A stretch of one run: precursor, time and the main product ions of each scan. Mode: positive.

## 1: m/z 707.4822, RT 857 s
Peak m/z: 184.0721; 249.7271; 330.2632; 334.2502; 391.1949; 497.1674; 639.4252; 639.4950; 640.5023; 640.5663; 641.5363; 642.6198; 704.4515; 704.5698; 705.4951; 705.5444
Int.: 291; 51; 43; 43; 43; 40; 71; 999; 490; 49; 43; 40; 43; 111; 97; 142

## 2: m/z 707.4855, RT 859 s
Peak m/z: 90.9772; 99.0778; 122.0669; 177.1560; 184.0717; 185.0794; 247.1590; 250.1520; 250.2535; 278.2755; 287.1096; 301.0603; 332.8401; 345.2286; 379.3191; 524.3390; 532.5852; 581.4846; 634.0283; 636.4792; 639.4935; 640.5024; 641.5088; 642.5097; 643.5306; 655.6255; 678.4704; 703.5256; 704.1790; 704.5245; 704.5687; 705.3409; 705.5181; 705.5450; 707.4865
Int.: 129; 42; 66; 42; 433; 55; 66; 50; 59; 57; 55; 79; 44; 50; 48; 46; 48; 74; 55; 55; 999; 558; 151; 44; 46; 68; 57; 63; 57; 61; 74; 42; 101; 142; 61

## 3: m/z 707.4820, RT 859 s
Peak m/z: 184.0717; 325.2108; 338.1883; 639.4233; 639.4968; 640.5037; 641.5106; 704.5110; 704.5604; 705.5409
Int.: 177; 41; 41; 59; 999; 406; 54; 66; 100; 156

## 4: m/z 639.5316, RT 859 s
Peak m/z: 161.1227; 188.0121; 188.1519; 209.1562; 263.2357; 264.2552; 265.2576; 281.2711; 281.9994; 295.1560; 311.2902; 330.2526; 339.2357; 343.3382; 363.2034; 367.3298; 433.4077; 447.4199; 483.4467; 501.4690; 516.4846; 525.8482; 547.5115; 561.3707; 569.4924; 574.5286; 578.5743; 619.6253; 635.6379; 636.4257; 636.4690; 636.5160; 636.6412; 636.9252; 637.5200; 639.5289
Int.: 64; 37; 69; 39; 51; 39; 37; 81; 47; 66; 61; 103; 59; 47; 76; 71; 51; 44; 51; 59; 44; 37; 110; 39; 64; 44; 39; 37; 37; 98; 44; 174; 115; 39; 666; 999

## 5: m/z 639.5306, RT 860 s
Peak m/z: 97.1017; 133.0994; 149.1283; 155.0598; 157.9347; 166.0986; 207.1737; 233.1891; 264.2512; 265.2773; 273.1916; 310.3107; 326.9090; 330.2514; 331.2522; 340.2816; 359.1436; 362.2447; 401.3734; 443.0716; 501.4616; 516.3379; 526.4944; 547.5051; 575.3073; 575.5003; 576.9755; 595.5227; 621.5828; 623.5071; 636.5051; 636.6461; 636.7308; 637.4046; 637.5184; 639.5268
Int.: 66; 33; 38; 28; 53; 45; 41; 45; 40; 43; 36; 48; 35; 124; 28; 26; 25; 33; 30; 51; 40; 31; 26; 49; 30; 26; 26; 28; 33; 30; 69; 26; 40; 31; 386; 999

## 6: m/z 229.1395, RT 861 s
Peak m/z: 119.9758; 128.1497; 128.9624; 145.0793; 145.9549; 149.0681; 159.9625; 162.9977; 171.9875; 190.1019; 206.9840; 211.1197; 229.1395
Int.: 38; 56; 48; 52; 35; 44; 35; 44; 36; 42; 38; 44; 999

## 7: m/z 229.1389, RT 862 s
Peak m/z: 90.9728; 141.9819; 142.9876; 145.0015; 145.9550; 146.0591; 147.9554; 148.9733; 160.9623; 171.9922; 186.9779; 188.1218; 189.1116; 202.8996; 204.9883; 206.0108; 229.1402
Int.: 58; 56; 53; 42; 107; 56; 38; 49; 58; 47; 283; 53; 71; 51; 53; 73; 999

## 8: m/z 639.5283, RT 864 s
Peak m/z: 101.0715; 117.0706; 143.9781; 203.1714; 215.0185; 233.0172; 311.2876; 329.2782; 330.2502; 338.3578; 349.3087; 350.1994; 357.2415; 357.2704; 408.7549; 445.8433; 501.4573; 525.3078; 529.4878; 538.5502; 547.5020; 569.4856; 574.5271; 579.5462; 634.9647; 635.9111; 636.4241; 636.5416; 636.6747; 636.9401; 637.0995; 637.1248; 637.2323; 637.4385; 637.5088; 639.5286
Int.: 32; 36; 35; 24; 24; 36; 27; 25; 28; 50; 28; 25; 35; 33; 25; 29; 84; 46; 56; 31; 52; 25; 31; 32; 24; 24; 49; 33; 45; 50; 36; 40; 27; 68; 370; 999

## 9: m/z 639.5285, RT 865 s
Peak m/z: 275.2679; 280.2682; 321.1106; 328.2379; 329.2502; 330.2625; 334.3094; 357.2804; 378.2741; 405.3773; 413.2172; 446.4105; 501.4522; 537.5443; 547.4931; 561.4985; 576.4822; 594.2579; 605.4807; 607.4659; 634.8609; 636.4457; 636.5266; 637.2009; 637.5231; 637.8417; 639.5276
Int.: 30; 25; 25; 42; 25; 17; 32; 23; 16; 31; 24; 20; 42; 28; 20; 20; 21; 22; 47; 30; 16; 21; 19; 28; 354; 24; 999

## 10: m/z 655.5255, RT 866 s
Peak m/z: 653.4133; 653.5085; 655.5237
Int.: 51; 856; 999

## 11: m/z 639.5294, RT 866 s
Peak m/z: 121.1026; 123.0431; 139.1108; 144.9358; 179.1775; 201.1167; 245.1883; 257.2348; 263.2720; 264.2639; 266.2549; 270.2497; 283.2633; 301.2175; 330.2555; 349.3375; 351.1800; 384.3314; 435.7007; 497.3987; 511.0332; 538.5349; 541.3031; 547.5027; 571.3844; 590.5786; 595.9592; 606.4438; 621.5474; 631.0975; 636.4488; 636.9267; 636.9783; 637.4091; 637.5147; 639.5291
Int.: 51; 34; 29; 31; 36; 32; 40; 52; 77; 32; 28; 40; 48; 59; 80; 54; 49; 40; 32; 28; 28; 34; 39; 42; 34; 43; 34; 34; 28; 29; 96; 54; 39; 57; 366; 999

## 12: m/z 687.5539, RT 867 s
Peak m/z: 99.0782; 252.0173; 263.1610; 295.1669; 516.3470; 525.4183; 563.3964; 617.9579; 621.5184; 633.4827; 649.4579; 667.4536; 667.7922; 667.9304; 668.1205; 668.7928; 683.5520; 684.5508; 685.1579; 685.3534; 685.4247; 685.5528; 685.8236; 687.5547
Int.: 33; 32; 47; 42; 35; 31; 34; 31; 45; 36; 34; 77; 136; 34; 49; 35; 60; 110; 94; 33; 36; 92; 64; 999

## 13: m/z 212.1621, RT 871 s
Peak m/z: 130.0890; 172.0701; 196.1166; 198.0848; 212.1644
Int.: 836; 198; 198; 163; 999

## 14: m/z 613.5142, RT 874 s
Peak m/z: 137.1290; 185.1296; 226.9457; 256.2609; 263.1545; 308.2007; 328.3259; 331.9584; 332.2692; 355.0661; 442.7923; 473.3993; 475.1544; 514.3254; 520.3201; 520.5068; 545.1476; 550.3318; 552.4357; 569.4949; 572.2944; 572.5104; 594.5389; 603.8779; 610.5170; 610.5464; 610.5872; 611.3246; 611.4002; 611.4985; 611.5599; 612.0073; 613.5189
Int.: 10; 15; 17; 11; 51; 11; 15; 14; 18; 14; 13; 17; 19; 15; 16; 11; 15; 11; 10; 17; 10; 10; 10; 13; 10; 12; 20; 11; 14; 111; 16; 11; 999

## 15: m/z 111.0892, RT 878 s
Peak m/z: 82.9374; 88.0025; 91.0050; 97.0075; 100.9490; 111.0898
Int.: 38; 67; 27; 76; 117; 999

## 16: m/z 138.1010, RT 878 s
Peak m/z: 80.0446; 120.0866; 121.0719; 138.0999
Int.: 43; 56; 54; 999

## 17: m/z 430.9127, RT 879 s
Peak m/z: 80.9473; 90.9729; 108.0785; 158.9627; 159.9652; 174.9808; 184.0701; 214.9572; 226.8975; 226.9502; 227.9511; 257.9950; 324.1725; 362.9224; 372.1622; 387.1425; 397.7720; 409.7793; 413.3424; 417.2874; 428.3101
Int.: 41; 119; 49; 194; 49; 57; 68; 42; 70; 999; 95; 42; 57; 117; 55; 44; 60; 47; 62; 93; 55

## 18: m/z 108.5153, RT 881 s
Peak m/z: 77.9979; 80.9377; 87.0007; 89.0013; 89.9975; 95.9871; 96.0064; 97.0079; 98.0108; 100.0104; 105.9947
Int.: 127; 106; 999; 140; 51; 157; 855; 119; 724; 106; 114

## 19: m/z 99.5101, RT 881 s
Peak m/z: 74.9350; 78.9967; 84.9461; 86.9983; 88.0009; 89.0008; 90.9443; 96.0072; 97.0076; 98.0051
Int.: 120; 141; 53; 213; 999; 67; 53; 77; 570; 446

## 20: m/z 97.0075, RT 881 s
Peak m/z: 77.9951; 87.0016; 88.0041; 97.0047
Int.: 133; 999; 89; 266

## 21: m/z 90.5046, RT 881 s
Peak m/z: 77.9952; 78.9956; 83.9981; 87.0015; 88.0018
Int.: 159; 92; 48; 999; 345

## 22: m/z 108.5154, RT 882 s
Peak m/z: 77.9968; 86.0009; 87.0018; 95.0104; 96.0076; 97.0003; 98.0105; 98.9498; 105.0150; 106.0136
Int.: 151; 70; 999; 125; 515; 46; 471; 43; 90; 62

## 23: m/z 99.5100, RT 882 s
Peak m/z: 78.9954; 87.0018; 88.0004; 88.9983; 91.0030; 96.0081; 97.0077; 98.0025
Int.: 87; 348; 388; 48; 55; 203; 999; 169

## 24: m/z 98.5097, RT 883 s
Peak m/z: 77.9826; 77.9970; 83.9947; 86.0053; 87.0020; 88.0022; 88.0223; 88.9512; 89.0030; 90.9958; 95.0086; 96.0073; 96.9819; 97.0070
Int.: 55; 370; 77; 64; 999; 476; 53; 45; 60; 55; 55; 457; 85; 952

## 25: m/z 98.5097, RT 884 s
Peak m/z: 77.9966; 78.9975; 87.0017; 87.9999; 88.9983; 95.0091; 96.0073; 97.0066
Int.: 117; 109; 999; 190; 44; 55; 700; 570

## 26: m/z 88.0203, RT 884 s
Peak m/z: 76.9992; 86.0042
Int.: 593; 999

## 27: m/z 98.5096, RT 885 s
Peak m/z: 77.9947; 78.9153; 78.9923; 82.9940; 86.0049; 87.0016; 88.0019; 88.9986; 95.0083; 96.0066; 97.0073
Int.: 93; 43; 66; 49; 41; 999; 129; 43; 72; 746; 257

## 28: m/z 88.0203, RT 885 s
Peak m/z: 76.9926; 77.9960; 86.0045
Int.: 180; 999; 798

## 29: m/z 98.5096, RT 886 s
Peak m/z: 77.9954; 78.9926; 80.9362; 86.9768; 87.0022; 88.0035; 89.9994; 90.9448; 95.0098; 96.0049; 97.0061
Int.: 223; 52; 44; 76; 999; 82; 78; 103; 121; 641; 458

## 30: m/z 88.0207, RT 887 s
Peak m/z: 77.9954; 81.9339; 82.9938; 86.0019
Int.: 714; 143; 260; 999

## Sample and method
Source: Mus musculus
Mass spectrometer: maXis
Health: NASH, HCC, no IgA
Time: 11 months
Material: feces
Extract: ethanol-water (9:1)
Treatment: high-fat diet
Method: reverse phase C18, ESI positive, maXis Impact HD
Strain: C57Bl/6
Genotype: Iga knockout
Antibiotics: none
Project: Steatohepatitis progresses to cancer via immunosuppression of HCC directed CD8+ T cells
